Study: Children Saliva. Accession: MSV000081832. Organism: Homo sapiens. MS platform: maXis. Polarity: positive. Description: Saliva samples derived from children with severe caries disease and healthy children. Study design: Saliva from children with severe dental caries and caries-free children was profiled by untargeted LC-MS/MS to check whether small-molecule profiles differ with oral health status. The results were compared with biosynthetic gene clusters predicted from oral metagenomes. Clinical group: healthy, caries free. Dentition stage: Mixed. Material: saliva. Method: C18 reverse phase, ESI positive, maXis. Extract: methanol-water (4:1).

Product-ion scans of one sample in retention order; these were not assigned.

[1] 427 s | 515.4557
strong (>30%): 515.4572
medium (5-30%): 123.1126 190.1181 250.9049 256.8022 306.3476 311.1414 369.2463 376.3127 377.2545 414.3716 442.3643 444.3877
weak (<5%): 166.0881 179.1788 260.2146 304.0121 314.0752 317.2549 349.2380 419.3774 512.4167

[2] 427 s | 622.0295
strong (>30%): 622.0292
medium (5-30%): 171.9543 190.9725 225.9317 292.9182 321.2072 417.2856 423.7241 477.9945 558.0136
weak (<5%): 210.0789 213.0148 257.2689 266.9801 293.2112 393.9564 394.9516 418.9952 427.2744 516.0821 540.0161 620.2892

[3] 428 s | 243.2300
strong (>30%): 243.2310
medium (5-30%): 89.0602 95.0824 96.0952 103.0691 107.0837 125.0959 167.1791 173.1546 187.0205 226.1793

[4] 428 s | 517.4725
strong (>30%): 515.4554 517.4702
medium (5-30%): 123.1192 356.2833 377.3283 412.7759 442.3667 443.3812 444.3862 445.3885
weak (<5%): 209.0809 220.1347 317.1251 353.2551 355.3019 370.1629 376.3361 414.3698 476.2787 500.4669 515.2937 515.6705

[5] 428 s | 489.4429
strong (>30%): 85.0639 101.0722 169.0782 348.2869 416.3215 416.3475 418.3823 454.3188 465.2530 473.3080 486.2886 487.2972
medium (5-30%): 157.0814 195.9312 271.2193 273.1040 363.1583 389.1796 435.2440 435.4569 455.3344 486.1025

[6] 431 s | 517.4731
strong (>30%): 444.3818 515.4610 517.4709
medium (5-30%): 121.1039 165.0854 192.0673 196.1314 235.1254 259.2348 317.1515 336.1205 378.3295
weak (<5%): 158.9842 186.1572 236.0831 238.2070 262.1970 277.2973 405.2700 443.3762 460.2638 468.7899

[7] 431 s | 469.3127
strong (>30%): 469.3104
medium (5-30%): 137.0557 179.1102 186.1093 187.0541 227.0273 253.9580 257.1594 263.1319 282.2760 285.1070 353.2604 390.1476 402.2010 411.2495 448.3142 450.3127 453.3180 466.3078 467.2296 467.2790 467.3214

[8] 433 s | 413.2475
strong (>30%): 154.0409 198.0174 218.0515 338.1991 411.2515 413.2449
medium (5-30%): 165.0917 174.0561 184.0405 184.0743 188.0234 202.0477 203.0328 227.0416 233.1385 245.0551 257.2104 272.1591 337.2495 353.2589 386.2399 397.3455

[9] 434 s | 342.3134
strong (>30%): 282.2786
medium (5-30%): 98.1079 107.0828 109.0997 111.1154 114.0916 151.1443 217.1615 252.2481 265.2554 267.2660 283.2497 283.2822 324.1408 327.2819
weak (<5%): 135.1141 163.1537 222.1784 240.2745 322.2747 323.2623 340.2805

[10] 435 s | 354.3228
strong (>30%): 331.3014 354.3177
medium (5-30%): 101.0440 147.0813 167.1747 174.1024 176.1494 181.0384 235.2424 282.2813 283.8151 295.1919 313.3031 315.2812 317.2808 331.3759 332.3082 333.3000 335.2886 336.3001 337.3120 349.2286

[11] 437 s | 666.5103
strong (>30%): 383.2202 385.2358 386.2378
medium (5-30%): 329.1746 384.2222
weak (<5%): 253.1076 272.0193 330.1734 331.1731 340.1896 387.2314 388.2372

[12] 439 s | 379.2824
strong (>30%): 111.0827 175.0351 216.9206 276.0931 282.2838 291.2371 307.1926 309.1716 313.2779 338.2461 345.3233 351.3227 363.3292 377.2631 377.3149
medium (5-30%): 163.1328 337.1691 341.3063
